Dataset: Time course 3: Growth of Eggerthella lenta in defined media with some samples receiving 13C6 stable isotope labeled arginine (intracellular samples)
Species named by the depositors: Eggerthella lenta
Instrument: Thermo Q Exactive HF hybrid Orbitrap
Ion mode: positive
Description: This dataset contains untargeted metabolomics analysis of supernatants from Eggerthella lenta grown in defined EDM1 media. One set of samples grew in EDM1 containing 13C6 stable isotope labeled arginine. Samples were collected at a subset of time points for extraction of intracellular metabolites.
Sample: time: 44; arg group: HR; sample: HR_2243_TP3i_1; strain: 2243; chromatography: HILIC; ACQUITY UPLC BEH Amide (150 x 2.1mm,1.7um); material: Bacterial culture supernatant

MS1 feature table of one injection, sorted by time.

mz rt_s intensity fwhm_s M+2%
238.0388 574 1.1e5 7 -
92.0892 574 7.3e4 4 -
98.0714 574 7.1e4 5 -
122.0845 575 6.8e5 4 -
160.0960 575 4.9e5 11 -
139.1205 575 4.7e5 4 -
136.1075 575 4.3e5 4 -
214.0310 575 3.7e5 7 -
270.2040 575 3.3e5 4 -
103.0770 575 2.6e5 3 -
427.1175 575 1.9e5 5 -
140.1083 575 1.9e5 3 -
134.0943 575 1.1e5 3 -
118.0968 575 9.7e4 3 -
196.1191 575 8.5e4 17 -
91.1052 575 7.9e4 3 -
232.1132 575 6.0e4 6 -
73.0752 575 2.8e5 3 -
395.1798 575 1.6e5 6 -
331.1409 575 1.3e5 7 -
240.0391 575 9.1e4 9 -
214.1267 575 8.4e4 5 -
540.3315 575 5.7e4 8 -
101.0895 575 4.4e4 4 -
274.2174 576 2.1e5 5 -
179.1238 576 1.7e5 11 -
140.9958 576 1.1e5 37 -
493.1569 576 1.1e5 7 -
76.0306 576 8.7e4 5 -
138.1431 576 5.0e5 4 -
214.1471 576 3.7e5 4 -
138.1303 576 2.0e5 5 -
214.0606 576 1.4e5 8 -
329.1400 576 1.0e5 6 -
213.2077 576 7.7e4 7 -
197.1665 576 6.7e4 4 -
214.0640 577 1.6e5 9 -
90.0551 578 5.3e5 25 -
91.0418 578 4.1e4 2 -
138.0854 579 2.3e5 6 -
197.1342 579 8.3e4 5 -
200.0744 579 5.9e4 17 -
198.1769 579 2.4e5 13 -
282.0579 579 1.3e5 3 -
290.0100 579 7.1e4 9 -
150.1127 579 4.9e4 23 -
214.0335 580 3.7e5 6 -
138.1091 580 2.4e5 2 -
140.9960 580 1.8e5 13 -
214.9760 580 1.5e5 5 -
122.0965 580 1.1e5 8 -
98.9615 580 8.0e4 8 -
240.1458 580 7.7e4 4 -
116.9720 580 7.0e4 10 -
106.0499 580 6.7e4 6 -
142.9914 580 5.3e4 9 -
167.1544 580 5.1e4 9 -
162.0970 580 5.1e4 6 -
185.9888 580 4.8e4 9 -
242.0351 580 4.1e4 5 -
145.9547 581 1.0e5 10 -
141.9835 581 8.4e4 12 -
161.9698 581 6.4e4 8 -
169.0973 581 4.7e4 10 -
184.9857 582 6.7e5 9 -
143.9592 582 2.9e5 12 -
186.9813 582 2.8e5 9 -
139.9880 582 2.2e5 9 -
106.0864 582 1.1e5 20 -
389.9879 582 7.6e4 5 -
197.1687 582 6.7e4 6 -
114.9564 582 6.1e4 8 -
294.0062 582 4.3e4 6 -
214.0570 582 1.3e5 7 -
292.0109 582 7.9e4 6 -
197.1674 582 7.8e4 8 -
192.1015 582 4.6e4 29 -
114.0550 583 1.0e5 4 -
236.9569 583 9.6e4 13 -
92.0370 583 6.5e4 9 -
139.0501 583 4.2e4 7 -
214.1295 583 9.0e4 3 -
195.1226 583 5.4e4 9 -
196.1874 583 4.5e4 7 -
234.9563 584 6.8e4 5 -
219.0481 584 5.8e4 63 -
293.9077 584 5.4e4 12 -
60.0446 584 3.5e5 26 -
139.1231 584 9.9e4 62 -
60.0558 584 6.6e4 16 -
73.0761 584 6.6e4 35 -
182.1905 584 5.2e4 13 -
214.1122 585 2.7e5 8 -
215.1043 585 1.5e5 14 -
198.1961 585 8.1e4 5 -
214.0498 586 8.2e4 4 -
214.1490 588 2.8e5 3 -
259.0599 588 1.4e5 4 -
214.1194 588 1.4e5 4 -
370.8398 588 5.8e4 9 -
